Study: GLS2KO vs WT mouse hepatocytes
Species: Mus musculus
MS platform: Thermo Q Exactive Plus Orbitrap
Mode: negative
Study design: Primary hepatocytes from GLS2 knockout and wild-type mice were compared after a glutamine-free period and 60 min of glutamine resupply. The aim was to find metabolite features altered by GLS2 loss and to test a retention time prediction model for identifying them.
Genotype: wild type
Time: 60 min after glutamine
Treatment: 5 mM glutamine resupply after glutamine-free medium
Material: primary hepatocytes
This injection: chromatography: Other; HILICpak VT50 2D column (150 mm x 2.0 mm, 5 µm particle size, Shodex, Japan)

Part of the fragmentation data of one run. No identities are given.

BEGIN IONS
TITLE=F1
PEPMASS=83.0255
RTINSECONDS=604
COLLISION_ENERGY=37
83.025 999
50.472 44
52.023 39
53.840 39
END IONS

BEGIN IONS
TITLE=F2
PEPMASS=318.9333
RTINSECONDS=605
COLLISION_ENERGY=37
126.905 999
72.414 82
246.846 71
135.298 67
129.659 65
257.391 62
163.547 59
70.600 54
END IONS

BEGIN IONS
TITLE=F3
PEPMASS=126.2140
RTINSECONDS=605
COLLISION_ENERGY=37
126.212 999
79.602 456
103.977 445
65.245 406
END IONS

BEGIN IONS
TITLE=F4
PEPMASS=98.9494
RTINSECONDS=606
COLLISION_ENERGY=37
98.949 999
82.954 46
END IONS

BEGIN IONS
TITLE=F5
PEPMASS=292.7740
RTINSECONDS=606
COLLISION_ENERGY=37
126.906 999
292.774 352
57.197 40
137.189 35
62.797 33
END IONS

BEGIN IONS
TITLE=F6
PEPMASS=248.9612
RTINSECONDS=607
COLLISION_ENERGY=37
98.949 999
126.905 116
112.986 109
END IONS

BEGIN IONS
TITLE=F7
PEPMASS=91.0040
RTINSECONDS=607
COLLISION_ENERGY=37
87.701 999
58.616 939
74.709 904
59.189 860
END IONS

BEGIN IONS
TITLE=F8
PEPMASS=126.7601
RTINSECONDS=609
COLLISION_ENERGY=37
126.905 999
127.049 8
END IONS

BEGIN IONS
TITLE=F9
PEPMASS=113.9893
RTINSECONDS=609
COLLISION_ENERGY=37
77.455 999
68.751 944
50.197 912
55.303 887
75.520 836
END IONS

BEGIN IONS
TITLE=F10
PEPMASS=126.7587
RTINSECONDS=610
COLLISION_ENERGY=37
126.905 999
END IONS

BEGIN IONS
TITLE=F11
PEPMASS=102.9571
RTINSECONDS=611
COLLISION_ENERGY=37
59.014 999
71.056 148
71.060 88
END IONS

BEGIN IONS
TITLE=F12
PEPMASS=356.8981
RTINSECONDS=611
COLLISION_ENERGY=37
126.906 999
80.499 73
112.986 71
76.743 68
121.351 62
71.247 61
74.090 59
END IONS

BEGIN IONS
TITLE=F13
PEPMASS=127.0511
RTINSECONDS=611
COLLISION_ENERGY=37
126.905 999
END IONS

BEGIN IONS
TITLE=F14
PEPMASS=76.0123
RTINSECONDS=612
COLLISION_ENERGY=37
76.012 999
68.884 217
END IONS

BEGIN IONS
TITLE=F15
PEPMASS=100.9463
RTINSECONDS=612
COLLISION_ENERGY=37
100.946 999
84.952 52
71.953 7
END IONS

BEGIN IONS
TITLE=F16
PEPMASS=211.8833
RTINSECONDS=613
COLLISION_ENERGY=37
126.906 999
73.449 39
54.129 36
62.396 30
67.552 28
END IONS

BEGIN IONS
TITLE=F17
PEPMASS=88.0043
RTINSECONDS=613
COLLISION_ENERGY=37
51.294 999
51.588 939
END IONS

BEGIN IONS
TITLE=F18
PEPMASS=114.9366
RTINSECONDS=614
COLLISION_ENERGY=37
114.937 999
72.784 37
51.415 17
END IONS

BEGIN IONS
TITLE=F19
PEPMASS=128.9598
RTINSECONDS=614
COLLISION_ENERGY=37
84.071 999
101.352 885
END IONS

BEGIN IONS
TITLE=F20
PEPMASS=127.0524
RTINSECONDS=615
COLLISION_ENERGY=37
126.905 999
END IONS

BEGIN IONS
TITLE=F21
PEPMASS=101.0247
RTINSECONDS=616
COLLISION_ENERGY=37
84.951 999
END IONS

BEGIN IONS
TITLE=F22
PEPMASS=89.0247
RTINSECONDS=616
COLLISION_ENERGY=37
89.025 999
66.201 211
64.052 195
END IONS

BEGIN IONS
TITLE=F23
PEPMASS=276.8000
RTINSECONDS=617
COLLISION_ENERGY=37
126.905 999
276.800 701
END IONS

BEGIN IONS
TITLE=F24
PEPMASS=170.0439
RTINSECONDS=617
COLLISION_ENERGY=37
102.056 999
89.404 62
166.969 59
67.613 55
52.154 53
92.207 50
74.890 48
END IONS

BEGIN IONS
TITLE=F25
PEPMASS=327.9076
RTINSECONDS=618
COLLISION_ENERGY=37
126.905 999
END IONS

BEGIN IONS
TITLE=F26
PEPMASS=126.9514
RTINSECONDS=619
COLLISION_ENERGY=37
126.905 999
127.050 8
END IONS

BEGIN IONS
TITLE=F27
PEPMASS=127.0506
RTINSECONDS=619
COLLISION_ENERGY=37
126.905 999
127.050 5
END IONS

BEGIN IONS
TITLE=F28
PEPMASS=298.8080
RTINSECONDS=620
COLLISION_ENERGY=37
126.906 999
116.430 810
199.216 742
57.563 725
73.747 586
END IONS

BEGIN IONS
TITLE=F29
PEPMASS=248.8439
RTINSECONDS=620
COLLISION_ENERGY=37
98.949 999
248.844 207
126.906 92
112.986 87
70.997 28
END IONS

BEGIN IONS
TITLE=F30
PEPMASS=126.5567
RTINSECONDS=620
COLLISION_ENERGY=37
126.905 999
127.049 10
END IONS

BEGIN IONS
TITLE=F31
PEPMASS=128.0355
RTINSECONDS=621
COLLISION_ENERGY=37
128.036 999
72.129 429
62.201 102
122.378 99
82.008 92
END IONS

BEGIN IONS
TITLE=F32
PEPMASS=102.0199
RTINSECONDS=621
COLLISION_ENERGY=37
92.959 999
END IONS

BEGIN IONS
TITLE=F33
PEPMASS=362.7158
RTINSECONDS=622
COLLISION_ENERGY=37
362.716 999
126.905 693
198.995 52
73.074 52
267.171 48
329.991 46
174.182 42
END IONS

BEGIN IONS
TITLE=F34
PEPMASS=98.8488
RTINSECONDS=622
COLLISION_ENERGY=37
82.954 999
END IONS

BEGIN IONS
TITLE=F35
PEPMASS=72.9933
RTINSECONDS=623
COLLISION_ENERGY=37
72.993 999
56.124 568
52.203 507
END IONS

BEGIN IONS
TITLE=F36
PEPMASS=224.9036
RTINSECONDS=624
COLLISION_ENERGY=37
126.906 999
71.508 35
71.511 25
END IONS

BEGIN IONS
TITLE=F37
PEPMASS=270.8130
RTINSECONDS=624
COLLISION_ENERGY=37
126.905 999
END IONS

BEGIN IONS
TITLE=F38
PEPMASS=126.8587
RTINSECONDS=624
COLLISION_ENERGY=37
126.905 999
127.050 11
END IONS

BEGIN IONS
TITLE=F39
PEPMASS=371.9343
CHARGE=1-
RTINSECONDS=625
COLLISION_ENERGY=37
126.905 999
END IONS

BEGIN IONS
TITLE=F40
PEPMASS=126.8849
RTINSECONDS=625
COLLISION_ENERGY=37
126.905 999
END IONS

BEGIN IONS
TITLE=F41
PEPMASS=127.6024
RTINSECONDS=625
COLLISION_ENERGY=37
107.017 999
71.928 989
END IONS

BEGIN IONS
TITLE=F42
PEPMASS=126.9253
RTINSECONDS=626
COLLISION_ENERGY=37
126.906 999
127.050 7
END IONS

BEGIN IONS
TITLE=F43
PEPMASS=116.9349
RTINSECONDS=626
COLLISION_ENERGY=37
116.935 999
73.030 332
71.122 271
53.762 40
79.976 38
END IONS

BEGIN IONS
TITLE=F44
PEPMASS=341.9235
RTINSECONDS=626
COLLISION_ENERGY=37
126.905 999
235.229 33
61.043 31
67.890 31
104.850 31
END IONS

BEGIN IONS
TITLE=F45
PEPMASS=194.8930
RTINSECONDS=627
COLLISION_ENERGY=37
126.905 999
194.893 38
END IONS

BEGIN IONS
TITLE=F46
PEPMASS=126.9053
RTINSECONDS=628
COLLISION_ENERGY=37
126.905 999
END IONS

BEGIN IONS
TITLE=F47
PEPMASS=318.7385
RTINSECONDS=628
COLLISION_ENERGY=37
318.739 999
126.906 202
140.162 39
97.097 35
END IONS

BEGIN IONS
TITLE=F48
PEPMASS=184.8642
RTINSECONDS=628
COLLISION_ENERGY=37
126.906 999
184.865 339
78.526 30
136.494 28
62.342 28
99.474 27
54.201 26
69.907 26
END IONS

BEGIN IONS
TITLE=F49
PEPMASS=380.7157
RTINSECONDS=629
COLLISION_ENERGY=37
126.905 999
380.716 128
END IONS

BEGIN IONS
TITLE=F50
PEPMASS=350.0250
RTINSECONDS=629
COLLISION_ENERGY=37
214.050 999
78.959 311
140.012 102
89.934 71
62.027 69
98.993 67
END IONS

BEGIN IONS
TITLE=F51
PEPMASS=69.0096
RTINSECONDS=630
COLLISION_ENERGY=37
58.025 999
59.619 978
61.079 977
56.160 957
50.635 956
63.126 940
64.980 921
64.770 917
51.290 916
51.346 915
59.263 900
65.786 893
66.671 883
58.502 879
END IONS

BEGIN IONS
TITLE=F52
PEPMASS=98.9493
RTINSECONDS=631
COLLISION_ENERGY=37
98.949 999
82.954 48
END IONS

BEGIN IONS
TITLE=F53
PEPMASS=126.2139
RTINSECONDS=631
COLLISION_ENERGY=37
71.843 999
126.216 746
72.531 286
END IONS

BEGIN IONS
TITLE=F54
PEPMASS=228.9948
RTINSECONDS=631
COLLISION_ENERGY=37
56.647 999
END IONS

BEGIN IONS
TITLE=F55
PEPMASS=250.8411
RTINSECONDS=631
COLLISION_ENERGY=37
100.946 999
250.841 143
126.906 124
END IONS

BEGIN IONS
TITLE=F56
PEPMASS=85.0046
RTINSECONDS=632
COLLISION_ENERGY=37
71.372 999
71.368 700
85.005 535
68.963 294
55.078 274
56.746 258
END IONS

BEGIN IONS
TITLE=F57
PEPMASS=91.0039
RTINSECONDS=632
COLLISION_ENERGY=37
71.671 999
END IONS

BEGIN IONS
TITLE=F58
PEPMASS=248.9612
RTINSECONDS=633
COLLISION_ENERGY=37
98.949 999
126.905 111
112.986 67
END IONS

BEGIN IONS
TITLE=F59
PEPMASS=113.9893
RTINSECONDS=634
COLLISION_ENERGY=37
72.326 999
67.200 496
103.510 425
77.293 411
END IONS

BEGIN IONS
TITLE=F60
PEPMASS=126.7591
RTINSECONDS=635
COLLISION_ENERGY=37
126.906 999
END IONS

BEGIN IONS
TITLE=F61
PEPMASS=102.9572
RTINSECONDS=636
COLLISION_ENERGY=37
59.014 999
51.071 29
END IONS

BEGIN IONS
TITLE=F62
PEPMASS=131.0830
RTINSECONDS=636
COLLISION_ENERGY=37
131.083 999
71.982 742
65.095 236
END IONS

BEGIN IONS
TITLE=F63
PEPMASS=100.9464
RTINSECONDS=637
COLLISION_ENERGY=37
100.946 999
84.951 39
71.113 10
END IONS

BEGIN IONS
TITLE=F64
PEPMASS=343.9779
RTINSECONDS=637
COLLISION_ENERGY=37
98.949 999
122.583 143
51.612 143
74.010 135
102.567 131
108.740 128
59.660 121
127.992 120
END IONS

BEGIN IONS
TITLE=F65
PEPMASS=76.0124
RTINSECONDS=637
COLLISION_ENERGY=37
76.012 999
72.121 122
END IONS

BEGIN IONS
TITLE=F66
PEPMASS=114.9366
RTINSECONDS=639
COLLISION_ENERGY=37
114.936 999
72.016 37
72.020 27
99.071 19
97.000 18
59.897 17
END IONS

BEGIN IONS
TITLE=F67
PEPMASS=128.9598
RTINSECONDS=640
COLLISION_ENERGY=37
87.590 999
110.187 820
82.856 767
69.952 761
END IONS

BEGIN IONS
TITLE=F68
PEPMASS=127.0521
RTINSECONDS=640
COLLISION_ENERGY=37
126.905 999
127.049 6
END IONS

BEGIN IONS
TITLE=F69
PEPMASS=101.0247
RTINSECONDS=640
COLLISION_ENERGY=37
84.951 999
END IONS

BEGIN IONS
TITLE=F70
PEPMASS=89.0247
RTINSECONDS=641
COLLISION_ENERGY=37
89.025 999
71.728 394
67.983 175
74.735 165
END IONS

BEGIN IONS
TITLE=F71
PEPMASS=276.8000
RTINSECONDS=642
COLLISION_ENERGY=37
126.905 999
276.800 869
END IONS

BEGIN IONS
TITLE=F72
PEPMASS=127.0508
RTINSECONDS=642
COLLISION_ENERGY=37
126.905 999
END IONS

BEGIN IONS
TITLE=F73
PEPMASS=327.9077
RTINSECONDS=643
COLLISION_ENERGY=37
126.905 999
72.114 37
END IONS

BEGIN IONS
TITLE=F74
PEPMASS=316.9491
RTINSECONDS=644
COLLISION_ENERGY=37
126.905 999
112.986 887
129.017 59
END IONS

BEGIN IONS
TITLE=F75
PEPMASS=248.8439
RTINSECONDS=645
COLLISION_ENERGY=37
98.949 999
248.844 157
126.905 88
112.986 61
END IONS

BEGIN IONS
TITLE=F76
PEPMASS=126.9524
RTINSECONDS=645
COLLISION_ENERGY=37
126.905 999
127.052 8
END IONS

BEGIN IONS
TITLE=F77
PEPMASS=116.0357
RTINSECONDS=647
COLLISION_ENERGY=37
72.598 999
77.903 673
52.357 669
55.311 661
56.777 626
END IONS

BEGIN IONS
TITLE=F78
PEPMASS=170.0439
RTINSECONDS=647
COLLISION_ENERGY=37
102.056 999
92.000 51
67.268 41
END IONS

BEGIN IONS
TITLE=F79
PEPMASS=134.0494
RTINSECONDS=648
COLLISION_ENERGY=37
134.048 999
107.037 277
92.026 75
90.100 38
123.964 37
END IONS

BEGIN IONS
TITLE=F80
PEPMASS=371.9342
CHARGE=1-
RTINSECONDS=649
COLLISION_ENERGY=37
126.905 999
END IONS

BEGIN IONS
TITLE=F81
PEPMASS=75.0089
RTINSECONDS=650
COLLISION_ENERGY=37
75.009 999
72.993 68
END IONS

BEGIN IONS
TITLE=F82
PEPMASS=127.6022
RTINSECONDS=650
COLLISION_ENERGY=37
72.219 999
100.471 831
END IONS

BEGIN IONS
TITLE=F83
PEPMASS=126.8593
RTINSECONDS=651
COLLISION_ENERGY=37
126.905 999
127.048 7
END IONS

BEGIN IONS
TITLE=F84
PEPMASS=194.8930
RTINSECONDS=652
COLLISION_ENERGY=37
126.905 999
194.893 43
75.009 30
END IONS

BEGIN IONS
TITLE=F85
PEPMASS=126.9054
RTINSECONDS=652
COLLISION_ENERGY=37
126.905 999
END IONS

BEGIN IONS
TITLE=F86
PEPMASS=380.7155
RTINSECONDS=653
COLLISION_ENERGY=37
126.905 999
380.716 130
END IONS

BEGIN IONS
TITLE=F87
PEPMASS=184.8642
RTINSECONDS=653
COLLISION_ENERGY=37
126.905 999
184.864 466
71.232 68
71.229 37
95.669 27
90.819 26
125.494 25
71.345 22
END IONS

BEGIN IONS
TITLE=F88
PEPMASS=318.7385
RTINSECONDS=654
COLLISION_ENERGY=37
318.739 999
126.905 279
159.550 37
316.053 36
112.432 34
92.504 33
END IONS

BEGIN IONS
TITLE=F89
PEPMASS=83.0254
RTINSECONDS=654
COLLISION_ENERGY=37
83.025 999
72.402 104
69.944 62
67.646 54
END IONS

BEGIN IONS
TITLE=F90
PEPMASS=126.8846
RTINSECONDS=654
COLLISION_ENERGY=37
126.905 999
127.052 8
END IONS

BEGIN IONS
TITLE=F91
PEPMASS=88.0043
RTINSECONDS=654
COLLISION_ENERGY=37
51.530 999
78.127 996
END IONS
